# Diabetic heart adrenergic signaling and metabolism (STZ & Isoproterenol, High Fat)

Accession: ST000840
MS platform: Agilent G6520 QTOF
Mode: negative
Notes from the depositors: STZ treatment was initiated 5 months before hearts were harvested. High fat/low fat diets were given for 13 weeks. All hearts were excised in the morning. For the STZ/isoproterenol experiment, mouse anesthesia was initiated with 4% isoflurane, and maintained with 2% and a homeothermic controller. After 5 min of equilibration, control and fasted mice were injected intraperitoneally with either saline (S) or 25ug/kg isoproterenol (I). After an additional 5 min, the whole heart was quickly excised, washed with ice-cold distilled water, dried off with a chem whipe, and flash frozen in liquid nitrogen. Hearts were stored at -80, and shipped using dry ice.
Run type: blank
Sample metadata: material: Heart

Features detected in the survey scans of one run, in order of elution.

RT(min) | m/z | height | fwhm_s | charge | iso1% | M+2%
32.28 | 241.218 | 5.4e2 | 17 | - | - | -
32.30 | 280.988 | 5.9e2 | 10 | - | - | -
32.31 | 430.975 | 7.9e2 | 80 | - | - | -
32.31 | 230.917 | 6.8e2 | 57 | - | - | -
32.33 | 234.926 | 6.8e2 | 14 | - | - | -
32.33 | 1023.361 | 6.0e2 | 72 | - | - | -
32.33 | 996.010 | 5.8e2 | 76 | - | - | -
32.33 | 197.812 | 5.7e2 | 9 | - | - | -
32.33 | 981.301 | 5.4e2 | 5 | - | - | -
32.35 | 198.955 | 1.3e3 | 133 | - | - | -
32.35 | 242.963 | 5.4e2 | 6 | - | - | -
32.35 | 157.122 | 5.3e2 | 7 | - | - | -
32.36 | 233.001 | 1.3e3 | 22 | - | - | -
32.36 | 465.129 | 8.9e2 | 20 | - | - | -
32.36 | 208.071 | 8.2e2 | 23 | - | - | -
32.36 | 380.976 | 7.8e2 | 49 | - | - | -
32.36 | 256.239 | 7.2e2 | 12 | - | - | -
32.36 | 288.911 | 6.4e2 | 36 | - | - | -
32.38 | 599.230 | 7.5e2 | 19 | - | - | -
32.38 | 249.033 | 6.5e2 | 10 | - | - | -
32.38 | 260.920 | 6.4e2 | 52 | - | - | -
32.38 | 984.990 | 5.5e2 | 14 | - | - | -
32.39 | 271.101 | 9.2e2 | 113 | - | - | -
32.39 | 311.169 | 6.2e2 | 23 | - | - | -
32.41 | 259.920 | 8.6e2 | 15 | - | - | -
32.41 | 227.201 | 6.4e2 | 39 | - | - | -
32.44 | 407.156 | 5.7e2 | 24 | - | - | -
32.46 | 171.138 | 7.1e2 | 27 | - | - | -
32.46 | 367.246 | 6.6e2 | 14 | - | - | -
32.48 | 443.134 | 1.1e3 | 95 | - | - | -
32.48 | 234.923 | 6.1e2 | 14 | - | - | -
32.48 | 180.989 | 5.8e2 | 16 | - | - | -
32.49 | 286.912 | 1.3e3 | 147 | - | - | -
32.49 | 174.955 | 5.8e2 | 5 | - | - | -
32.51 | 176.898 | 9.2e2 | 18 | - | - | -
32.53 | 330.977 | 8.8e2 | 51 | - | - | -
32.54 | 289.059 | 1.1e3 | 12 | - | - | -
32.54 | 314.905 | 7.2e2 | 27 | - | - | -
32.54 | 195.811 | 5.9e2 | 11 | - | - | -
32.54 | 274.055 | 5.9e2 | 24 | - | - | -
